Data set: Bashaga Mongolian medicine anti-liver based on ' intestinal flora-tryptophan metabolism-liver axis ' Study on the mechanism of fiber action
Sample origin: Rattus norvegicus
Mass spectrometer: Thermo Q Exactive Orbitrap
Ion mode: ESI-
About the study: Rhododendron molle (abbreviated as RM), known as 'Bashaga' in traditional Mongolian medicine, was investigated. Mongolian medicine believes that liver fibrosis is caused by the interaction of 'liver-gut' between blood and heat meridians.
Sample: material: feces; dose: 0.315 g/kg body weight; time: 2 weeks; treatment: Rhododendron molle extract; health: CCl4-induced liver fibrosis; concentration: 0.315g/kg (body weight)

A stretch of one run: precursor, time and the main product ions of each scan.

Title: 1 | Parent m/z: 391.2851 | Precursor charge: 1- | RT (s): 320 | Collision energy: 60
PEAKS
54.0518|10
61.9867|15
80.9636|50
96.9584|26
203.0354|12
210.8653|12
217.8880|12
288.7859|11
358.3790|12
391.2841|100
$$$$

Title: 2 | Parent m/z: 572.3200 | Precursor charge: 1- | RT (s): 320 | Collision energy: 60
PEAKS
56.0042|3
61.9869|100
79.9560|6
96.9585|5
109.1225|4
162.9798|4
311.9283|4
435.7227|4
464.9794|4
529.0228|4
$$$$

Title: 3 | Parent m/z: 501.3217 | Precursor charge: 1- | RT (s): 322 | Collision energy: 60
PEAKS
61.9869|100
194.1059|16
255.7496|14
501.3214|35
$$$$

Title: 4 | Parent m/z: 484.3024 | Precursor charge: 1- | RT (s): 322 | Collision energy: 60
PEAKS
61.9869|100
$$$$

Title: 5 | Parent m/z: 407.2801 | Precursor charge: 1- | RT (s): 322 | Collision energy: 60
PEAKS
51.0793|41
57.0331|37
58.9471|34
59.0123|68
80.9635|100
169.9300|47
407.2794|55
$$$$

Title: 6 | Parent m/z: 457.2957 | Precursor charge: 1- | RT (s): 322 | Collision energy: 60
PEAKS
55.0173|69
61.9868|88
73.0279|100
82.9893|42
311.3469|47
422.7523|49
$$$$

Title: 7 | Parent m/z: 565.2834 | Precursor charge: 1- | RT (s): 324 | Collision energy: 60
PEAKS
61.9868|25
70.8825|5
79.9559|81
80.9636|7
95.9506|12
96.9587|100
117.8452|5
493.1640|6
565.2886|6
$$$$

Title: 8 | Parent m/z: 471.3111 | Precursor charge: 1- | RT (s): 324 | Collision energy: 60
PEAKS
60.9916|12
61.9868|100
69.0329|15
79.9559|28
83.0488|12
96.9586|69
471.3114|88
$$$$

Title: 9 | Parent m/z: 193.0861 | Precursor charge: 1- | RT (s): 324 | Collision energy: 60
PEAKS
54.7097|12
61.9868|31
68.3745|11
87.1390|13
92.3417|62
140.7651|16
177.0546|100
193.0872|21
$$$$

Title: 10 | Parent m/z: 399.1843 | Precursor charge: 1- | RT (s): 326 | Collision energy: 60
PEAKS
53.0366|3
79.9559|100
80.9637|16
95.9508|18
96.9585|17
163.1655|3
269.2798|4
300.9380|4
389.3796|3
399.1848|7
$$$$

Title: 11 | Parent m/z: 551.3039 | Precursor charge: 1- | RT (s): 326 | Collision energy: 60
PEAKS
61.9867|7
79.9559|52
80.9636|4
95.9506|16
96.9586|100
151.0059|2
$$$$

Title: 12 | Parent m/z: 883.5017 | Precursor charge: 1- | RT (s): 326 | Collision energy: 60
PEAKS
251.9330|82
391.2878|100
445.1820|83
707.1949|93
$$$$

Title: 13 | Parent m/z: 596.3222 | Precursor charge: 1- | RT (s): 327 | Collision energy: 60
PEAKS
61.9868|11
131.0362|11
132.0443|37
159.0319|8
160.0394|100
162.0555|14
202.8225|8
331.1861|8
499.2872|9
$$$$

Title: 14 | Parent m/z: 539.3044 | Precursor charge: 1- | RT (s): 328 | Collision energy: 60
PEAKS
61.9869|11
79.9558|30
80.9636|3
95.9507|7
96.9586|100
98.9544|3
$$$$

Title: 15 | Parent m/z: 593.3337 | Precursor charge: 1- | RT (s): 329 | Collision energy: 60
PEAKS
59.0125|74
61.9867|100
96.9588|93
114.0450|65
267.7613|73
357.1412|75
369.7076|75
374.2169|73
422.6732|98
584.5151|86
$$$$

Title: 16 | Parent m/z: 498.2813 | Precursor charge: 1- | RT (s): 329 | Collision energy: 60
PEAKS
61.9869|100
79.9560|6
96.9585|4
$$$$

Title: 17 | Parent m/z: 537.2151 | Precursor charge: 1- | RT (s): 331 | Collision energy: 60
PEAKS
61.9869|19
79.9559|25
95.9508|5
96.9586|100
143.9945|3
146.8484|3
253.1549|2
316.1350|3
391.2860|20
498.6930|3
$$$$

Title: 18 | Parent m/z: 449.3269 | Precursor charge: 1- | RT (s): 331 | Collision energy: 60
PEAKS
52.0068|80
111.8596|100
315.0784|100
369.9826|81
$$$$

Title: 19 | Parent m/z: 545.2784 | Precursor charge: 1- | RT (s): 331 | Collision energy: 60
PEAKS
61.9870|19
79.9555|11
80.9118|3
80.9635|3
96.9586|100
344.7174|3
379.4427|4
397.7159|3
520.8582|3
520.9237|3
$$$$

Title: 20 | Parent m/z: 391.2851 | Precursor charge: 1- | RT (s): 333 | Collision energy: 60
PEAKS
61.9868|6
91.1104|6
96.9586|12
102.1250|7
194.1812|7
210.9648|6
331.0056|7
391.2844|100
$$$$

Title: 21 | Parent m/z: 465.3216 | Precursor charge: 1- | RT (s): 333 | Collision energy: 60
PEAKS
79.9558|43
80.9635|43
96.9585|100
101.0211|25
395.4793|23
$$$$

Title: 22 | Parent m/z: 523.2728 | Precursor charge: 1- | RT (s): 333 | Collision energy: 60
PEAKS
61.9868|9
79.9558|22
80.9635|3
95.9509|7
96.9587|100
201.1018|2
$$$$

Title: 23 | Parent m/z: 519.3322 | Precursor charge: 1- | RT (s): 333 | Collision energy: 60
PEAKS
61.9868|100
79.9559|49
82.9523|50
96.9591|46
500.1161|44
$$$$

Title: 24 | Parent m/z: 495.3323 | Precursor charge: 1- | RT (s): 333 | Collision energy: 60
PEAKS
79.9557|80
80.9636|30
92.9984|15
96.9586|100
128.0583|15
282.0532|18
283.9871|14
306.1146|16
$$$$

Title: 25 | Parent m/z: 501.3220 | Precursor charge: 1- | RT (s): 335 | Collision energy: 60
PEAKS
57.0328|7
60.9915|11
61.9868|21
65.0524|7
79.9557|9
83.0489|100
96.9585|20
196.0569|9
404.7137|10
501.3213|36
$$$$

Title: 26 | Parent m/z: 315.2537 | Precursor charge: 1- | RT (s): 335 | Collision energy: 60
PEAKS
57.0589|13
79.9558|60
96.9584|100
194.9165|16
315.2534|62
$$$$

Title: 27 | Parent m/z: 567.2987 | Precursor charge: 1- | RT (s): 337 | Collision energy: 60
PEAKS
61.9870|2
79.9558|26
80.9636|7
95.9507|5
96.9586|100
567.2969|2
$$$$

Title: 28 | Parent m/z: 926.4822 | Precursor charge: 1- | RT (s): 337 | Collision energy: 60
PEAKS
68.7448|51
92.3397|57
92.3447|100
93.2719|41
94.9951|47
97.8450|55
117.4854|46
127.0816|46
130.3011|42
869.1077|49
$$$$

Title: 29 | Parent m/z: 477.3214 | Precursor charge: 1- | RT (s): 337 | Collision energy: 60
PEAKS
61.9868|43
78.9573|100
79.9558|44
80.9636|22
96.9587|56
142.1146|11
$$$$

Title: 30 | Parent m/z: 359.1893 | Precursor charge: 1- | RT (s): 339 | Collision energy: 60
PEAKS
79.9558|100
$$$$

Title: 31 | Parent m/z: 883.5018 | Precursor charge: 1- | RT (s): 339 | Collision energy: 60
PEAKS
87.9235|26
103.9188|81
246.9606|23
436.2399|21
445.2024|100
520.9726|24
$$$$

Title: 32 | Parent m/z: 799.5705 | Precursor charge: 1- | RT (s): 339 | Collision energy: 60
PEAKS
69.0331|98
78.9634|73
130.0057|79
172.8473|79
176.8880|78
237.1740|95
417.2333|100
493.1883|94
$$$$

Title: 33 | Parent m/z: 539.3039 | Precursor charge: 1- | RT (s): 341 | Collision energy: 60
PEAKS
61.9867|3
79.9558|22
80.9634|4
83.0487|3
95.9507|7
96.9586|100
98.9543|7
539.3019|5
$$$$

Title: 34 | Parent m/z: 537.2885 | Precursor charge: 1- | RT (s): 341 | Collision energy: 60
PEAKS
79.9558|36
80.9636|8
95.9507|14
96.9586|100
537.2874|7
$$$$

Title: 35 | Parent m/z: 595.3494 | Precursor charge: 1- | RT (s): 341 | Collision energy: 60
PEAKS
59.0123|90
94.0645|29
96.0803|11
104.0491|7
108.0806|8
124.0751|31
132.0447|10
134.0963|100
160.0391|26
162.0564|7
$$$$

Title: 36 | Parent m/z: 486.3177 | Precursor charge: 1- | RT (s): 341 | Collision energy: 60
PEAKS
61.9869|100
96.9588|2
$$$$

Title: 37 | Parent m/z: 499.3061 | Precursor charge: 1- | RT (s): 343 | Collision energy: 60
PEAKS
61.9869|100
79.9556|6
80.9639|4
119.8568|4
124.0670|4
157.0704|4
$$$$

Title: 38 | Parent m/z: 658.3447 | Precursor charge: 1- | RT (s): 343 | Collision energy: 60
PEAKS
61.9869|100
$$$$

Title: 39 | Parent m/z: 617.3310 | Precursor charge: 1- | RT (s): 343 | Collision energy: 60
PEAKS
59.0122|31
61.9869|56
62.0143|20
95.8843|23
120.0801|100
132.0795|34
134.0966|59
386.4589|34
577.9659|29
$$$$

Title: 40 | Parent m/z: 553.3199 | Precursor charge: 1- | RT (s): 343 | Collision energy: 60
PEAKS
61.9869|19
79.9558|35
80.9636|7
95.9508|4
96.9586|100
523.2707|3
551.0208|2
553.3196|4
$$$$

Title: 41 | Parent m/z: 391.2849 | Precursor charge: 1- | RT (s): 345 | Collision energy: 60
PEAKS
151.8116|16
203.0215|15
253.8830|15
276.6963|16
343.2632|33
345.2795|17
391.2846|100
$$$$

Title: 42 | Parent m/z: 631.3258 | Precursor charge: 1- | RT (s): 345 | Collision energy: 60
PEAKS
59.0122|87
61.9869|100
80.8829|53
94.1279|52
134.0963|88
452.3076|65
$$$$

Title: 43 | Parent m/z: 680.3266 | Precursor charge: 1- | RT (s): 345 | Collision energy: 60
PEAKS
51.1223|4
58.4404|5
61.9868|100
68.5533|5
71.5729|5
78.2078|5
92.3418|28
175.0130|5
293.5117|6
525.2224|6
$$$$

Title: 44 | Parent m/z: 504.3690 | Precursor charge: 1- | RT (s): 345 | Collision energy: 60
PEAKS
61.9868|81
69.0931|19
107.0129|18
130.0858|100
220.0684|26
491.2611|23
$$$$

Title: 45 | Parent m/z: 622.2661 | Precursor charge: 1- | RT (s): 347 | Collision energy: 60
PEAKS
50.9965|6
57.9488|6
61.9870|11
79.9558|43
81.0339|7
96.9586|100
121.0847|8
193.1430|7
$$$$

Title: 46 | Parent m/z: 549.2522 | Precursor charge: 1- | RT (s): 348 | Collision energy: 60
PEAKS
61.9868|39
79.9560|100
83.0486|20
95.9508|32
96.9586|61
163.0064|8
192.0581|9
257.2592|10
406.2064|10
520.9343|9
$$$$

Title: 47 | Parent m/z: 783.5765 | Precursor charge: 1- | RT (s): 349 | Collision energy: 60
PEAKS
57.0329|32
109.0640|20
123.0795|22
279.0132|22
327.2703|24
343.2629|34
345.2791|34
391.2850|100
579.4113|24
581.2474|20
$$$$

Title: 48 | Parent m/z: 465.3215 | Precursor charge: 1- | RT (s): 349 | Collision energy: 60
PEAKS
57.0329|36
61.9867|30
79.9558|39
92.9681|25
96.9585|100
201.8328|25
222.1745|23
275.2458|25
275.7090|24
324.8865|26
$$$$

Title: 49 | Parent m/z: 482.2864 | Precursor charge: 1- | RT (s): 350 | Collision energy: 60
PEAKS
61.9869|100
96.9584|3
$$$$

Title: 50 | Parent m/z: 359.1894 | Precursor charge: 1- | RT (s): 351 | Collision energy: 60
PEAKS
79.9558|100
92.3439|2
$$$$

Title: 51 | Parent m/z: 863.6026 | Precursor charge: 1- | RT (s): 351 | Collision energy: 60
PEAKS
66.4297|21
92.3426|100
429.9972|25
728.5001|22
$$$$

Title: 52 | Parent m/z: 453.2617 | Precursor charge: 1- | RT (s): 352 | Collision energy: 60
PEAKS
55.0460|2
61.9870|4
78.9575|100
152.9939|2
177.2122|3
355.7153|2
$$$$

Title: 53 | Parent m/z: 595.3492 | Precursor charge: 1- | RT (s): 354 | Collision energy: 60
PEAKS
59.0123|86
68.9119|13
94.0648|15
96.0801|22
124.0755|18
134.0966|100
339.6745|13
368.2136|14
492.0676|14
$$$$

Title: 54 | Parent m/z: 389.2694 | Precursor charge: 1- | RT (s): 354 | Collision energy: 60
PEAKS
84.9721|18
218.0913|24
258.7425|19
268.9026|22
381.0538|25
389.2686|100
$$$$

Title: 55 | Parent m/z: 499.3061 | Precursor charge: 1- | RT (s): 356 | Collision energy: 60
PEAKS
78.9318|21
83.0484|24
265.7864|24
272.7627|23
499.3066|100
$$$$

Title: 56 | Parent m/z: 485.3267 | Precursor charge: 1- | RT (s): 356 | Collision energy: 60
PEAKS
61.9869|100
66.0157|6
83.0487|22
259.1065|6
276.8232|6
485.3276|36
$$$$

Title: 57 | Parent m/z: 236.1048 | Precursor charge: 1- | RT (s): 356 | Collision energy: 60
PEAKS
96.0207|13
98.1060|13
148.0518|100
176.0823|16
177.0908|32
$$$$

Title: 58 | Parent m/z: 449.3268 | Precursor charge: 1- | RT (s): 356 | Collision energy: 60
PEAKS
57.0329|100
73.0862|57
77.0313|54
118.9707|62
235.0441|60
291.0429|56
324.8173|72
$$$$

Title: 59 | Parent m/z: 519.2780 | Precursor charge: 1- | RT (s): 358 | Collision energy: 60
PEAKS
61.9869|5
79.9559|100
126.1681|3
149.9669|3
$$$$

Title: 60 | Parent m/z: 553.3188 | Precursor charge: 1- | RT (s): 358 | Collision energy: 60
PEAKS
61.9868|65
69.8798|8
69.9129|9
79.9557|77
94.0697|10
95.9508|46
96.9586|100
352.7900|10
396.8387|10
398.2135|10
$$$$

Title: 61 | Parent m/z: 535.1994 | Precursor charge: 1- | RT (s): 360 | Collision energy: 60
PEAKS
61.9868|100
64.3894|20
68.2052|15
79.9557|24
81.2264|15
92.3438|85
93.5854|15
96.9586|26
97.2337|17
$$$$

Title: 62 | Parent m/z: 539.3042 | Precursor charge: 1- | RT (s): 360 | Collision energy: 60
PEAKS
61.9868|21
62.9389|5
66.0312|5
75.9478|5
79.9558|39
96.9586|100
$$$$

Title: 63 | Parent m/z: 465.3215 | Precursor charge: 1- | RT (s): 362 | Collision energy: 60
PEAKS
57.0331|40
61.9867|20
76.9924|22
80.9645|20
96.9585|100
100.9739|24
133.9521|24
202.2446|25
$$$$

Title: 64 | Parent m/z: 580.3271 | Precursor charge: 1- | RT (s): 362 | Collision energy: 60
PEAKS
61.9867|7
96.9587|9
116.0491|100
131.0363|19
144.0439|46
146.0598|11
321.8375|5
344.6910|5
458.0141|5
493.4884|6
$$$$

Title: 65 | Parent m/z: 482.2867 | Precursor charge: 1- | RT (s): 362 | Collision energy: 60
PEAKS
61.9869|100
$$$$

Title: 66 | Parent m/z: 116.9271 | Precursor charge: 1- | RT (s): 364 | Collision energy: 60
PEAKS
99.9243|100
100.9242|10
116.9274|16
$$$$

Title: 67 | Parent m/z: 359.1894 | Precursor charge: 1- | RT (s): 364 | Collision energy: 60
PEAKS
53.5220|2
67.0295|2
70.5957|2
75.4114|2
79.9558|100
82.5936|2
92.3414|11
105.9738|2
$$$$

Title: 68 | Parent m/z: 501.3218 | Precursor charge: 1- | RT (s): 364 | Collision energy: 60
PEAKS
50.9588|8
52.9408|9
57.0532|9
61.9869|100
271.2950|11
501.3271|11
$$$$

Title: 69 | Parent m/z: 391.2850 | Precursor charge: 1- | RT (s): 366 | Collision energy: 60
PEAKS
57.0330|40
69.0330|100
71.0488|10
123.0797|17
201.9310|11
222.7520|11
327.2707|11
343.2649|82
345.2781|55
391.2841|66
$$$$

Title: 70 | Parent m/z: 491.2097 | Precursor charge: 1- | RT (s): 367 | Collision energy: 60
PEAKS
57.0328|65
61.9868|100
78.9575|76
103.9186|91
$$$$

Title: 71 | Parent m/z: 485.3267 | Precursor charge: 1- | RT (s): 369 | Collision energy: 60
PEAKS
61.9867|100
145.1836|14
172.8038|14
261.2394|14
323.6867|17
341.2812|17
485.3281|23
$$$$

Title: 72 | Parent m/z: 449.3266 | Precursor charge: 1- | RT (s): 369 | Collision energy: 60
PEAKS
56.0406|78
141.8577|83
193.8347|92
338.2786|100
$$$$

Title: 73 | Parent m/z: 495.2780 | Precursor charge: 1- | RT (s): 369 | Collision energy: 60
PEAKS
75.9478|3
79.9557|5
80.9636|100
96.9583|13
178.9248|4
273.2006|3
394.8767|3
399.6770|4
$$$$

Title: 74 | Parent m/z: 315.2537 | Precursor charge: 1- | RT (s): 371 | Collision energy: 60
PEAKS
79.9556|59
119.9250|58
144.9135|58
190.7973|60
242.9028|61
315.2528|100
$$$$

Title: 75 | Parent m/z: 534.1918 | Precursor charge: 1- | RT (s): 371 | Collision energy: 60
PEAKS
61.9868|100
77.4107|20
78.2055|20
90.7977|20
92.3446|69
99.4600|21
111.1304|22
130.6799|21
166.5567|22
448.5391|22
$$$$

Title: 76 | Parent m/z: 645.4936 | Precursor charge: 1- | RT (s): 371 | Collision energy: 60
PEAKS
61.9867|100
108.8535|41
160.9628|44
177.9887|39
220.8076|43
291.3308|51
488.7904|51
$$$$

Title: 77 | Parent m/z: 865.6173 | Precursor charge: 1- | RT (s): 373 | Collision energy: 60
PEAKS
83.0487|100
119.9424|17
413.8156|19
483.6695|21
561.4865|18
640.3081|26
728.1638|18
$$$$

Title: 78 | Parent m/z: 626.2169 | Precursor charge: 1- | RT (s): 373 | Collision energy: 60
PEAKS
64.9514|80
83.0486|85
122.8933|96
140.1158|88
278.2459|93
382.4647|88
510.7509|100
531.6296|82
577.1521|98
609.7391|98
$$$$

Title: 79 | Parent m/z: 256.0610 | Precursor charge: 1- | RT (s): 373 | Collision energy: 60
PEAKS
56.7942|6
74.8474|6
92.0491|100
92.3440|11
93.0331|42
94.4205|6
103.8094|7
184.5588|6
184.8749|6
$$$$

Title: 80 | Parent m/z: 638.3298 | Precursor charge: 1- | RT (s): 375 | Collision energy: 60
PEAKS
61.9867|20
78.9575|100
144.9388|4
281.2499|4
387.2202|4
561.9291|5
$$$$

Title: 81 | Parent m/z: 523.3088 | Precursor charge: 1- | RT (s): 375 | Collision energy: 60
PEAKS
61.9868|26
78.9573|13
79.9558|100
95.9509|13
96.9585|89
151.0060|7
151.1973|6
$$$$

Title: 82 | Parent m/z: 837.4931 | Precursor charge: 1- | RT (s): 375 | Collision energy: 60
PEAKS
75.9416|83
84.0934|89
88.8760|76
390.4781|100
$$$$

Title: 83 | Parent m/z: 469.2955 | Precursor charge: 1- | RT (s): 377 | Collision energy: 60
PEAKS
52.9619|67
61.9868|100
108.1357|58
341.6734|73
384.8876|68
$$$$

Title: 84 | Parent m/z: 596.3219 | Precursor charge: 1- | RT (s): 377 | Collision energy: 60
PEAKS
61.9870|22
63.0367|14
78.9574|100
132.0443|31
160.0389|93
162.0538|18
$$$$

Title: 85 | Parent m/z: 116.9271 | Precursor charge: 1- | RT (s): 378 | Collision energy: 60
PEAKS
99.9243|100
100.9244|10
116.9272|13
$$$$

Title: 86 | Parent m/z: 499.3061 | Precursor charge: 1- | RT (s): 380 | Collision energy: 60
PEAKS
61.9869|31
79.9557|30
83.0488|18
96.9585|100
153.9173|15
422.2314|18
$$$$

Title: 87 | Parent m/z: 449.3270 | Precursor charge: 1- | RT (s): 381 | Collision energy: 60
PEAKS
52.2431|43
61.9867|49
72.7280|47
79.0525|52
92.3407|100
92.3458|56
94.4510|50
111.5835|52
112.9020|54
$$$$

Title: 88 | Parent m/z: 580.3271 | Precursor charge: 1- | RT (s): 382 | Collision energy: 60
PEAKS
61.9868|6
96.9587|9
116.0491|100
131.0364|11
144.0441|56
379.3296|7
499.1658|8
502.0428|6
520.9301|7
557.8943|6
$$$$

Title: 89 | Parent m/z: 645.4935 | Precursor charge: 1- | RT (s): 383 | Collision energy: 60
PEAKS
61.9867|100
105.0337|45
111.9109|52
139.8356|48
146.0168|44
185.9260|41
194.9059|47
625.2513|51
633.5318|49
$$$$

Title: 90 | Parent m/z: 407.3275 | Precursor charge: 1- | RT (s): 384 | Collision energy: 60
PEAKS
54.9557|81
80.9632|100
124.9619|91
197.0632|89
223.9078|89
$$$$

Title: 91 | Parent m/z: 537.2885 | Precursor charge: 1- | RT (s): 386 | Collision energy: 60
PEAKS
61.9867|49
79.9556|62
96.9586|100
308.7391|12
461.9602|16
531.3863|14
$$$$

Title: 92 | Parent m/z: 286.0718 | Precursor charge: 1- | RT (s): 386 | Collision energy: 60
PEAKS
56.9645|2
64.0081|3
93.0330|8
107.0362|100
108.0399|4
122.0601|5
275.3022|4
$$$$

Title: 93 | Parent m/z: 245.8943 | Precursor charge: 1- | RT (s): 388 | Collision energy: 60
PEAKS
61.9868|100
83.5236|3
91.7195|3
91.9200|3
92.3414|13
179.5995|4
$$$$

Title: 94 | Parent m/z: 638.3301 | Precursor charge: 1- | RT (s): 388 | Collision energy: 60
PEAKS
61.9866|6
70.0019|7
78.9575|100
232.2953|8
424.7047|9
435.3371|10
600.9927|10
$$$$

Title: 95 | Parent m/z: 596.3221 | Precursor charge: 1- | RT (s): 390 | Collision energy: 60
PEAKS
78.9574|26
96.9582|11
118.0284|100
131.0370|18
132.0449|32
144.0441|19
146.0230|19
160.0395|74
162.0544|12
171.7906|12
$$$$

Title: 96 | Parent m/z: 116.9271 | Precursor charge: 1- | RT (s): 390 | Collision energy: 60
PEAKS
99.9243|100
100.9241|9
116.9271|15
$$$$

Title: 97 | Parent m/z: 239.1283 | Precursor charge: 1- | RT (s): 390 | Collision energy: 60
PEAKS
53.0017|9
61.9867|25
95.0486|43
101.9234|100
113.0596|6
139.0390|58
$$$$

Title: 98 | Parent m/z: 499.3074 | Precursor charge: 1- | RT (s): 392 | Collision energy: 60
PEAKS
70.9641|6
79.9558|39
95.9508|13
96.9587|100
312.3662|8
440.1744|8
444.8067|7
$$$$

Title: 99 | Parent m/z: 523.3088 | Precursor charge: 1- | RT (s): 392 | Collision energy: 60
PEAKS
70.9665|5
78.9575|22
79.9559|100
95.9509|10
96.9585|54
140.8170|5
249.1769|5
260.1918|6
520.9353|7
$$$$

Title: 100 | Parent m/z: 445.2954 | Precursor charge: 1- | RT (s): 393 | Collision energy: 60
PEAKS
50.9613|89
115.0745|100
115.1210|79
162.0416|85
249.0833|88
$$$$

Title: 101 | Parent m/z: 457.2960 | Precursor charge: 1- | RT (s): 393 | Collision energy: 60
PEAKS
54.9063|59
96.9586|100
131.8748|81
196.7849|85
294.8224|90
$$$$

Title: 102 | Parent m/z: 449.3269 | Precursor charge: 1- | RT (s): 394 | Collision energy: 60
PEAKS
51.1202|18
52.3252|19
92.2989|24
92.3440|100
129.2098|20
164.8438|25
312.6553|25
$$$$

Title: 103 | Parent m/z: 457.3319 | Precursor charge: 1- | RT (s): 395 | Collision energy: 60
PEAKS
50.0158|35
101.0613|41
138.8846|44
457.3310|100
$$$$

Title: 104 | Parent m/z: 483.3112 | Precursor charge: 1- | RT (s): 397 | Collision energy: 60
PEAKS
56.9319|8
57.0330|11
61.9868|100
79.9558|10
96.9583|12
151.9882|11
163.1207|9
189.1066|10
197.0974|9
337.6891|12
$$$$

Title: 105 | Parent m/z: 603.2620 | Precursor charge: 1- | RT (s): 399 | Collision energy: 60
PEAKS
53.0719|19
58.9689|19
61.0811|26
61.9868|100
250.1924|32
$$$$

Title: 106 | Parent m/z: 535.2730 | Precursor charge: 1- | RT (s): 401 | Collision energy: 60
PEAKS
61.9868|13
69.8898|10
79.9558|100
83.0486|13
95.9509|22
96.9584|71
174.9259|9
235.0880|10
363.2783|10
$$$$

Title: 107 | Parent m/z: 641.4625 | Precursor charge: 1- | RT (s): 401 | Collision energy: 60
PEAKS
59.9630|16
61.9868|100
222.1051|20
279.1001|20
349.0925|18
520.9379|25
593.4275|20
$$$$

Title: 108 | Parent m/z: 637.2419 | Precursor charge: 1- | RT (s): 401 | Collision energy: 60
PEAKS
61.9868|100
103.9185|61
124.0435|63
145.9716|58
310.8640|68
$$$$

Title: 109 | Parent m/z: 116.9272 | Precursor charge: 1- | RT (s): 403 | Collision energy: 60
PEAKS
99.9244|100
100.9247|10
116.9271|16
$$$$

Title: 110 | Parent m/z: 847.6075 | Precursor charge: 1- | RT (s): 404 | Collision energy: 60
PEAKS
60.8982|53
61.9866|100
182.9591|69
284.7989|78
325.0835|78
477.0869|76
504.9883|88
530.8103|87
741.4711|87
$$$$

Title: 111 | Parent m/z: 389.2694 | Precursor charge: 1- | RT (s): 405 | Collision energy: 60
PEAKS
57.0330|48
69.0330|51
83.0485|25
159.0058|23
389.2686|100
$$$$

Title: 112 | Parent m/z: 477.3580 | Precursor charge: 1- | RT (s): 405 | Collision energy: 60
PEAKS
58.0274|52
61.9869|71
96.9586|100
162.0024|61
186.9814|61
197.9104|61
256.9786|67
$$$$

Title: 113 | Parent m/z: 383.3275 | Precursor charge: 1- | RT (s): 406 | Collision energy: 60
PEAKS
71.8403|32
79.9555|44
81.4575|39
92.3446|100
113.7071|33
116.6889|38
130.2420|39
165.5575|38
189.8414|39
281.6823|35
$$$$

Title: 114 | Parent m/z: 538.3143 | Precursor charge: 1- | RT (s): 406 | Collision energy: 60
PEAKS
61.9868|54
78.9575|100
79.9558|37
80.9639|8
81.9520|9
96.9586|70
348.0107|10
$$$$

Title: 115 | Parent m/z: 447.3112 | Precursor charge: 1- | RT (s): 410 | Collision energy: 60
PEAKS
57.0330|35
63.5171|19
85.0641|24
85.8827|21
92.3414|100
94.1739|20
124.2058|27
249.5746|22
444.6497|23
$$$$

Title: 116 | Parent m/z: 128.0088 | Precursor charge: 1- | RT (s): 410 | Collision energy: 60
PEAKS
60.0857|84
62.9302|84
77.0822|100
$$$$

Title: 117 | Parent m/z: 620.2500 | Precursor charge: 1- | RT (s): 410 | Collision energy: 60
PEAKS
61.9870|18
79.9556|100
83.0488|13
96.9587|14
125.8717|67
258.2306|13
259.2658|13
420.9618|13
$$$$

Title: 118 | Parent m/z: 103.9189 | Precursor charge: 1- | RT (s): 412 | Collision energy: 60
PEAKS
52.6023|16
53.7524|19
61.5069|21
62.9527|16
71.3450|17
73.4559|20
87.9240|73
92.3420|36
101.4653|20
103.9186|100
$$$$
